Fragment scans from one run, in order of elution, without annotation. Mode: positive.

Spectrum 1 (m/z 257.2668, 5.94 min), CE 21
54.0339 1
59.9171 1
88.0759 1
95.9213 1
159.2068 1
195.0130 1
196.0054 1
257.2669 100

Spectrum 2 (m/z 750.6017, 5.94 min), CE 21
88.1120 32
145.1008 2
184.0733 100
185.0775 3
225.2425 2
247.1660 3
274.9073 3
373.9917 3
413.2663 32
572.4678 3

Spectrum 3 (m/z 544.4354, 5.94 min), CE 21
73.0438 100
82.0558 91
229.0023 89

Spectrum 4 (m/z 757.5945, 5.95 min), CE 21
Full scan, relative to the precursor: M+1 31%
149.0449 3
184.0736 6
221.0846 3
239.0950 3
281.0507 5
299.0615 11
355.0700 4
359.0288 5
367.3173 9
413.2661 100
414.2699 3
415.0380 6
429.0885 5
503.1081 2

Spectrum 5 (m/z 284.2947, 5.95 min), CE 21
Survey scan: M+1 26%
284.2945 100

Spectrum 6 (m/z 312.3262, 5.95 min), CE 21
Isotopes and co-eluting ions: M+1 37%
61.9971 1
87.8769 1
105.8995 1
114.0024 1
124.8655 1
170.1788 1
191.7816 1
207.1858 1
312.3260 100

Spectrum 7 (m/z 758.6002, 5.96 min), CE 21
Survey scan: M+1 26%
149.0450 28
167.0556 14
184.0734 78
221.0845 25
225.0430 14
239.0950 16
281.0514 41
299.0616 67
300.0630 16
341.0183 16
355.0697 33
359.0286 30
368.3228 9
413.2657 74
414.2696 100
415.0364 31
429.0886 32
503.1069 22

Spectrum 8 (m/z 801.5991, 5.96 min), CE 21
98.0608 19
121.8949 19
141.1375 20
148.9536 17
184.0734 100
186.9360 18
276.7923 18
362.9002 19
385.3698 16
413.2654 79

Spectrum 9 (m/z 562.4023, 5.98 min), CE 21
74.0964 100
102.1278 7
166.0940 9
489.3137 10
562.4006 56

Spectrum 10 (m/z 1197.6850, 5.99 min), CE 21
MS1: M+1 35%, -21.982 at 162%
132.9872 1
226.0690 1
336.0665 28
337.0704 1
704.5452 1
722.5546 1
744.5326 1
866.5947 1
884.6061 18
885.6076 2
1179.6742 11
1180.6838 2
1197.6830 100

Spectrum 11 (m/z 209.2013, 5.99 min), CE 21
149.0233 33
167.0338 6
209.2012 100

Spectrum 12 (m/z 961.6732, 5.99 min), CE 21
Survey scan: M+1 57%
166.9793 3
202.0897 3
269.1735 2
391.9245 2
413.2658 100
414.2676 3
571.3973 12
638.1313 2
961.6764 6

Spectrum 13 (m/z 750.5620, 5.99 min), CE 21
84.0837 3
88.1121 42
89.1098 3
184.0733 84
185.0772 6
286.9703 3
413.2655 26
462.4820 3
750.5626 100

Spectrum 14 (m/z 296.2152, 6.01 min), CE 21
125.1073 22
207.1856 44
296.2156 100

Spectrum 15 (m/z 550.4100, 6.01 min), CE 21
80.9480 83
158.9641 100
176.1706 81
179.8558 77
181.8878 80
265.9506 100
294.8881 78
414.2693 88

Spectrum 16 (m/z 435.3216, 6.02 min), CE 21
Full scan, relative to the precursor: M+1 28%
82.9630 16
98.9845 17
106.8770 15
203.0859 100
435.3250 51

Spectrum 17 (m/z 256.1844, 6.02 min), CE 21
194.0093 6
203.0852 2
256.1841 100

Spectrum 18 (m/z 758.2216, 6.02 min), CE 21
149.0449 9
184.0733 51
221.0845 8
225.0424 4
239.0951 5
255.2160 3
281.0511 15
299.0614 31
341.0182 8
355.0695 16
359.0283 19
413.2666 16
414.2683 3
415.0362 16
429.0896 12
503.1067 11
740.5233 8
758.2216 100

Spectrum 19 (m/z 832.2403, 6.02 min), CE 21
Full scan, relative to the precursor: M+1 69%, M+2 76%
184.0731 11
221.0848 8
239.0952 15
281.0519 9
283.0203 6
299.0621 19
355.0698 60
359.0287 6
413.2659 20
414.2697 8
415.0383 10
441.2975 10
503.1047 6
515.4943 5
799.8918 5
832.2398 100

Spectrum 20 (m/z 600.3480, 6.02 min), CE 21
69.9517 25
160.0135 24
196.7802 21
299.2656 24
314.0835 33
352.6834 22
377.1966 25
479.1198 28
520.4818 24
561.3298 26
600.3467 100

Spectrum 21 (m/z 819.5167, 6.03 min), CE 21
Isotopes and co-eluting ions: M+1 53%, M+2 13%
86.0047 28
101.8589 24
122.8467 26
140.8680 28
183.0976 29
184.0735 49
234.1091 26
350.4297 32
413.2652 100
492.3018 26
541.4682 26
545.5491 27
632.8413 31

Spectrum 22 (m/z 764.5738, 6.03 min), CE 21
102.1277 100
158.9637 6
184.0734 45
339.9085 6
394.8033 6
406.7226 5
412.8669 5
413.2673 10
716.1085 5
764.5688 43

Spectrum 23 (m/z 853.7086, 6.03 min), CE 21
117.0909 44
175.1330 29
184.0729 15
185.0922 10
192.7721 10
233.1752 12
283.0192 18
346.2623 10
372.1310 9
378.1027 12
476.2641 9
494.7132 12
541.3950 100
827.7777 10
836.6845 48
853.7083 33

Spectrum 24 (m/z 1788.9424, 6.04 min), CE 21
172.5931 88
198.2970 76
274.7758 94
329.3179 83
426.9341 92
500.5625 91
833.5129 87
840.3616 94
1057.2485 100
1706.9698 93

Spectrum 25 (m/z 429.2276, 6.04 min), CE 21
70.0902 21
79.0309 18
89.9873 19
103.8491 18
113.0671 21
203.0852 100
240.9561 18
261.9841 20
359.0279 42

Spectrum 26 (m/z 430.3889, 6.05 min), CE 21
60.0808 96
64.9773 11
67.9136 9
98.9839 13
144.1143 8
158.9642 100
284.0310 8
326.0807 9
410.0093 8
430.3875 42

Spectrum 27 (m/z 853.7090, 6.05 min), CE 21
117.0911 61
226.8400 51
275.1736 53
328.0725 62
542.3962 100
837.6845 84

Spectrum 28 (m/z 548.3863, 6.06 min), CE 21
60.0808 51
159.9452 8
231.7928 6
241.9175 7
351.7299 7
377.1884 15
413.2660 8
433.2499 24
489.3110 28
548.3873 100

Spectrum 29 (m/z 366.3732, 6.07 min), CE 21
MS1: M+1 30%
284.2947 9
366.3727 100

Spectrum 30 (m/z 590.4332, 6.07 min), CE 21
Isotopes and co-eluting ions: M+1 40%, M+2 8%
102.1277 100
590.4321 20

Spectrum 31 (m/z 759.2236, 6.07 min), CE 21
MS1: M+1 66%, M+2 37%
149.0452 4
184.0734 48
221.0844 4
225.0425 5
239.0952 6
281.0518 9
282.0518 5
299.0614 16
300.0619 12
355.0703 12
359.0287 9
360.0273 9
415.0367 9
416.0379 6
429.0893 5
430.0902 9
503.1089 5
759.2225 100

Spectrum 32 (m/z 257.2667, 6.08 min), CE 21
148.9047 1
194.8946 1
195.0122 1
196.0056 1
220.8072 1
257.2669 100

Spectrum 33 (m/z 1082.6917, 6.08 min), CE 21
219.1742 6
415.1745 4
563.2271 37
564.2295 2
619.2902 22
620.2930 3
675.3522 33
676.3575 2
711.2773 3
729.2902 17
731.4144 34
732.4174 2
785.3521 4
787.4764 16
823.4073 2
841.4138 2
843.5405 5
1082.6926 100

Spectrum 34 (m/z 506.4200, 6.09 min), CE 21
88.1120 89
102.1278 100
107.9779 29
116.1068 90
202.0901 53
227.2004 60
400.8912 33
407.6746 37
447.1738 32
463.8147 29

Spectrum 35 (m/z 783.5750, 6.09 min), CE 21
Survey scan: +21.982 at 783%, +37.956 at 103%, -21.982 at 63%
110.9932 16
161.9494 14
184.0733 37
187.0644 17
202.0898 25
360.3409 15
374.8460 16
393.2977 100
413.2656 43
451.7197 18
564.2775 15
783.5814 25

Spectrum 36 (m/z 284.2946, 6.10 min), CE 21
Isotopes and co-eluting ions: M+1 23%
284.0560 1
284.2945 100

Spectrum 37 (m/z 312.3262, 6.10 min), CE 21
79.1062 1
100.0359 1
107.9667 1
148.1047 1
219.1818 1
312.3260 100

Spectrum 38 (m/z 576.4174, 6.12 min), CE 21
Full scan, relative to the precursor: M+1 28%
88.1121 100
102.1278 3
576.4174 21

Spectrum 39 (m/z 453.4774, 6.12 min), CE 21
51.0315 28
58.9514 27
60.0809 100
71.9126 26
88.1121 38
102.9227 29
119.9409 26
252.1583 33
267.1408 30
357.1422 29
366.3737 36

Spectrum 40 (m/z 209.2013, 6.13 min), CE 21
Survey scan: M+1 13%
149.0233 13
167.0338 2
191.0708 1
203.0854 2
209.2011 100

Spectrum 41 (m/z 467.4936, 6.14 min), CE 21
71.0934 48
74.0964 100
89.0596 56
102.1277 75
233.9731 47
251.0336 59
366.3729 73
386.1425 52
407.4689 43

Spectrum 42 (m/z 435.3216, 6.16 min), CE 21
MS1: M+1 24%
70.1799 15
86.7760 16
97.3954 19
98.0523 17
100.4474 16
114.7235 16
122.5240 21
146.4395 16
202.0778 100
326.6270 18
435.3260 62

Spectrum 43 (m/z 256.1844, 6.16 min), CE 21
194.0093 6
202.0779 2
256.1842 100

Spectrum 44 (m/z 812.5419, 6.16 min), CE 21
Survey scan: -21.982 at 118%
88.0640 7
147.1871 8
184.0732 68
202.0778 42
203.0849 8
207.9984 42
313.2749 16
385.2754 14
467.7251 7
561.8933 7
753.7943 10
812.5400 100

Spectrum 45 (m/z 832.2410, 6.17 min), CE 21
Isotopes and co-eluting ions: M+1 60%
184.0737 17
202.0776 27
212.9570 6
221.0844 11
281.0509 10
299.0618 16
355.0701 36
359.0284 6
400.4304 5
413.2660 50
414.2697 8
415.0391 7
429.0914 5
441.2975 43
442.3011 12
497.2218 5
695.5095 6
832.2391 100

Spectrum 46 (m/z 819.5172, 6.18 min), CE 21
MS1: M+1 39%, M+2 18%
100.1212 15
112.9381 16
184.0739 35
202.0777 98
429.2389 30
819.5098 100

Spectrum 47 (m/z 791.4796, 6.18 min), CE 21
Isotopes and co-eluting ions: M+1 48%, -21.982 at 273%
86.0372 1
110.0273 1
117.9957 1
122.9178 1
184.0733 2
202.0779 5
435.1880 2
463.2206 2
481.2286 1
496.2202 1
576.3970 1
605.5502 2
606.5520 5
625.0001 1
791.4810 100

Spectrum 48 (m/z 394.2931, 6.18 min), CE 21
53.0683 17
84.0818 19
93.9535 19
149.0234 55
150.0266 67
151.0290 37
202.0779 100
203.0861 21
244.1943 21
262.0912 23
271.9021 20

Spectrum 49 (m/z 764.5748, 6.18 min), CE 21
83.0978 4
102.1277 100
184.0736 17
190.1637 4
199.1597 4
202.0779 19
311.2596 9
339.2891 11
764.5803 49

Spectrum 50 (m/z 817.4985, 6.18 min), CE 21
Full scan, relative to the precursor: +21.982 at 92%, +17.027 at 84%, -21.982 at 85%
90.0591 4
102.0408 4
184.0737 15
202.0783 23
227.0001 4
313.2743 8
407.2560 5
433.2322 13
505.2328 28
817.4962 100

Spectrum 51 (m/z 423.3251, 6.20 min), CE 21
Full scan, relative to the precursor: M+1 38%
195.8384 2
230.1997 1
274.9077 1
379.4446 1
423.3256 100

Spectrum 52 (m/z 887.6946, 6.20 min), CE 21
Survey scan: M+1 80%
133.0861 34
138.8851 12
277.2157 22
378.4059 13
442.8349 11
458.8858 12
603.4103 85
840.0353 11
870.6613 55
887.6927 100

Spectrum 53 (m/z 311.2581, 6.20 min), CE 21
142.0279 9
164.0273 9
208.1889 23
236.0112 10
237.1119 13
311.2585 100

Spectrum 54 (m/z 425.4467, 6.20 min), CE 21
64.0754 20
75.0393 21
132.1326 19
137.8298 18
158.9636 100
187.9682 22
288.9213 35
366.3732 24
369.2779 21
370.4409 19

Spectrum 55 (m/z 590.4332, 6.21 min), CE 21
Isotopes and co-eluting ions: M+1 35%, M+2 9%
83.0492 3
100.8906 2
102.1277 100
134.0416 2
206.0512 3
302.0102 2
321.9208 3
476.4402 2
590.4321 22

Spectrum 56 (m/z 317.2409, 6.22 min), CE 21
76.9931 23
102.1278 100
106.0408 24
157.2004 23
202.9490 23
224.0680 27

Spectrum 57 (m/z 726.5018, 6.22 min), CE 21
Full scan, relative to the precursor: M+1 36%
78.0638 5
102.1276 100
120.9444 5
184.0735 19
241.2695 6
403.1913 5
445.7468 5
726.5026 51

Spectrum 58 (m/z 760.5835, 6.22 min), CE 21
149.0450 8
184.0733 100
221.0848 6
223.0815 6
281.0512 8
299.0624 12
300.0619 8
301.0622 5
355.0692 8
357.0681 6
359.0280 6
415.0361 8
418.0354 6
431.0884 7
505.1061 7
624.9959 5
742.5381 10
760.5794 63

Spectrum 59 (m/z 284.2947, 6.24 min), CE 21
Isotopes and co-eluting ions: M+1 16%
284.0560 1
284.2945 100

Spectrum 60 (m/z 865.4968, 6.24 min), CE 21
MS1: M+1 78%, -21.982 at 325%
463.2192 2
481.2298 1
509.2045 3
527.2141 3
865.4965 100

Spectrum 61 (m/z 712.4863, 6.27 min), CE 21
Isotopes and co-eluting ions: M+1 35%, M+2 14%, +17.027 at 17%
83.9335 2
88.1120 100
152.1973 2
155.0118 3
184.0736 3
591.9406 2
601.6121 2
712.4879 44

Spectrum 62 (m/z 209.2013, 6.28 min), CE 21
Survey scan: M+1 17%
149.0233 9
167.0337 1
203.0850 2
209.2011 100

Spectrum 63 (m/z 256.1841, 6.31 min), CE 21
88.0756 1
194.0093 7
256.1842 100

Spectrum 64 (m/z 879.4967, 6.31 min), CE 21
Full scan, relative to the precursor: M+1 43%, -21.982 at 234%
202.0666 1
286.9901 29
305.0010 1
435.1882 1
597.2418 1
717.4446 1
879.4962 100

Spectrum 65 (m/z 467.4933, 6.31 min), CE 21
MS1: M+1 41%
72.0456 73
74.0964 92
88.9330 58
102.1277 100
234.0421 63
245.1163 51

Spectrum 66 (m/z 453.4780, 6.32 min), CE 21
50.9083 36
60.0808 100
61.0842 53
70.0921 36
230.7793 35
245.1828 31
317.2683 44

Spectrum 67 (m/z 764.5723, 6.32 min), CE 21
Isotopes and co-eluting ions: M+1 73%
102.1277 100
155.8454 5
184.0737 16
203.0850 21
413.2628 4
529.2582 4
747.2797 4

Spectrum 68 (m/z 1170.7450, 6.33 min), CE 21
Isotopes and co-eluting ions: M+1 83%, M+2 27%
195.1597 12
237.1118 100
238.1151 24
279.7512 11
281.8082 11
293.1747 82
294.1779 34
339.6576 11
382.7219 11
641.3062 12
732.1089 11
820.4724 16
844.9294 12
876.5310 42
930.4710 13
986.5353 24
1154.7213 43

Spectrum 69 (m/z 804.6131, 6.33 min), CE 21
184.0733 59
185.0769 3
301.1425 4
302.1462 3
339.2897 4
340.2932 3
413.2659 100
414.2695 99
415.2742 3
786.5234 2
804.6152 53

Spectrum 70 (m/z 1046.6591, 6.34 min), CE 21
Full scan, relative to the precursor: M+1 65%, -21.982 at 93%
884.6062 3
1046.6589 100

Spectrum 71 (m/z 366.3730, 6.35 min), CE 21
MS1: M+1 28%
284.2947 9
366.3730 100

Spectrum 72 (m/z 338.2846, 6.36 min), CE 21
97.1010 2
256.2634 30
303.3045 6
321.3150 9
338.2848 100

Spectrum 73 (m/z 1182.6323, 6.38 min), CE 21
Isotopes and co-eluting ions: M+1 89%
395.2288 2
694.3934 2
884.6030 2
1046.6599 100
1047.6592 10
1109.1796 3
1182.6298 23

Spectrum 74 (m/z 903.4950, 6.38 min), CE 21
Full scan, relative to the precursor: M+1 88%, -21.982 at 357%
101.0793 1
137.0654 1
148.1901 1
203.0856 5
286.9902 33
317.9786 1
363.0200 1
396.1769 1
625.5173 1
626.5231 5
767.4743 1
774.6841 1
898.4282 1
903.4998 100

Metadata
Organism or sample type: Homo sapiens; human cytomegalovirus
Acquired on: Thermo Orbitrap Exploris 240
Study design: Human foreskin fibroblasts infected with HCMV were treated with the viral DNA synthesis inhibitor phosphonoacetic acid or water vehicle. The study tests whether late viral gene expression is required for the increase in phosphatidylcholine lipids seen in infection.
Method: positive mode, reversed phase C18
Dose: 100 ug/mL
Time: 72 hours post infection
Material: cultured primary fibroblast cells
Strain: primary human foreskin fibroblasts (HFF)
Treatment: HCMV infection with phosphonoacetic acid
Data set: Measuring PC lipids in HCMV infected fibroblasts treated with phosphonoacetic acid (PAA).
